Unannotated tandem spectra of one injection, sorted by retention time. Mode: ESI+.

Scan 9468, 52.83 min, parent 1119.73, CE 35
Product m/z  Intensity (%)
487.38  29
622.32  28
779.35  24
816.88  23
852.49  32
863.43  36
885.55  23
906.63  22
910.48  23
913.10  57
937.41  41
948.76  49
960.20  29
962.37  100
1008.57  54
1013.85  42
1058.96  77
1061.45  29
1073.90  59
1075.56  83
1091.33  84
1092.54  26

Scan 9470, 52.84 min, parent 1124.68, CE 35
Product m/z  Intensity (%)
995.66  6
1038.62  4
1066.54  100
1096.59  4
1106.65  23

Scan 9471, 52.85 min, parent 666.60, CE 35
Product m/z  Intensity (%)
285.14  24
373.29  13
398.51  19
414.18  14
427.49  15
441.98  23
448.31  13
454.10  35
500.58  100
501.27  58
502.06  52
521.37  15
580.20  17
603.19  23
606.05  13
607.02  17
608.27  20
626.71  17
638.47  20
648.27  46
649.21  56
651.27  15

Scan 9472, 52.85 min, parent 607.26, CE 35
Product m/z  Intensity (%)
363.21  8
395.19  100
396.33  7
575.25  4

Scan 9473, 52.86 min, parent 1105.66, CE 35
Product m/z  Intensity (%)
588.38  5
654.34  6
722.42  13
749.38  17
768.47  8
785.55  6
819.54  10
862.73  8
863.46  26
864.48  6
896.46  18
897.65  5
906.49  5
948.57  44
949.52  9
957.49  4
986.64  5
994.55  41
995.52  8
1061.62  16
1077.58  100
1078.63  23

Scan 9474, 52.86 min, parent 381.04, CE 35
Product m/z  Intensity (%)
311.97  27
312.95  100

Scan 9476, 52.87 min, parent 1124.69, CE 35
Product m/z  Intensity (%)
995.52  8
1038.62  4
1065.82  29
1066.64  100
1096.50  4
1106.07  8
1106.72  22

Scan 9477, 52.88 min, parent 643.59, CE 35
Product m/z  Intensity (%)
284.67  3
306.36  5
315.82  5
337.21  5
340.85  4
373.40  9
399.10  6
400.22  3
417.18  4
430.13  12
431.12  40
432.11  20
478.28  41
480.22  3
569.39  3
570.33  5
593.47  3
608.52  5
615.70  26
625.27  100
626.26  13

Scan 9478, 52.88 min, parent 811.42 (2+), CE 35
Product m/z  Intensity (%)
666.17  13
666.97  4
680.19  40
680.87  18
722.74  13
723.43  5
728.15  7
736.93  100
737.96  7
788.43  16
793.49  9
1065.48  4
1066.46  7
1164.59  6
1165.53  15
1166.56  4
1221.78  3
1222.63  7

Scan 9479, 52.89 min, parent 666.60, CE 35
Product m/z  Intensity (%)
221.14  20
251.27  27
254.09  23
311.58  53
345.33  67
355.28  22
369.20  39
392.46  36
412.36  57
413.32  58
414.40  28
422.14  32
500.66  100
501.40  88
517.44  30
545.45  20
553.28  72
617.57  22
634.21  20
641.45  23
643.95  73
649.26  61

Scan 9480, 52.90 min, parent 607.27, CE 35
Product m/z  Intensity (%)
363.19  9
395.22  100
396.21  7

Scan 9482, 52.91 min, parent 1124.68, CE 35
Product m/z  Intensity (%)
995.47  8
1038.77  3
1065.64  6
1066.60  100
1096.54  4
1106.62  25

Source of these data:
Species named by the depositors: Spinacia oleracea
Instrument: LTQ-FT (Thermo Fisher Scientific)
Run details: cultivar: Nihon; tissue: leaf; organism: Spinacia oleracea
Dataset: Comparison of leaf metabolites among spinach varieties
